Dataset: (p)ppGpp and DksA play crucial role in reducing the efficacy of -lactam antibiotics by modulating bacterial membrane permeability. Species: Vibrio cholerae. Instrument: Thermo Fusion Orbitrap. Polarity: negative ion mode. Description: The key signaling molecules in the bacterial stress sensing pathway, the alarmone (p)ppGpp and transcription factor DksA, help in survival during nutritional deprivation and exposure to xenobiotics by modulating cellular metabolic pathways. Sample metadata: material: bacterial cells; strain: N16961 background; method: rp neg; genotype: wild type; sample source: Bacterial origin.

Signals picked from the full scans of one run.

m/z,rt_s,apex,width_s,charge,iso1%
209.9268,116,3.8e3,57,-,-
322.8870,116,3.0e3,16,-,-
90.9926,118,1.7e4,30,-,-
159.0298,118,1.3e4,16,-,-
277.8424,118,7.2e3,7,-,-
296.9147,118,6.2e3,7,-,-
285.8742,118,6.1e3,9,-,-
167.8366,118,5.5e3,69,-,-
155.0713,118,3.3e3,16,-,-
184.9159,120,6.9e3,179,-,-
119.9074,120,6.4e3,81,-,-
169.0869,120,3.3e3,60,-,-
428.9781,120,3.2e3,14,-,-
257.9187,120,3.2e3,23,-,-
306.9192,120,3.0e3,9,-,-
446.9063,120,2.9e3,16,-,-
183.9131,120,2.6e3,11,-,-
137.0355,122,1.4e4,11,-,-
196.8945,122,3.4e3,41,-,-
112.0038,122,3.3e3,18,-,-
214.8926,122,3.2e3,14,-,-
74.0245,122,3.2e3,32,-,-
140.0351,122,3.1e3,18,-,-
267.9994,123,2.2e4,9,-,-
314.0049,123,1.7e4,9,-,-
90.7732,123,8.2e3,14,-,-
91.2347,123,8.2e3,12,-,-
309.0131,123,8.1e3,7,-,-
335.9871,123,7.1e3,7,-,-
228.0068,123,6.1e3,7,-,-
269.9066,123,3.5e3,30,-,-
329.8385,123,3.3e3,12,-,-
398.0485,125,1.2e4,18,-,-
215.1037,125,8.9e3,16,-,-
186.8976,125,6.6e3,157,-,-
390.9400,125,6.5e3,7,-,-
94.9249,125,4.4e3,11,-,-
361.8724,125,4.0e3,44,-,-
209.0043,125,4.0e3,53,-,-
385.8336,125,3.3e3,12,-,-
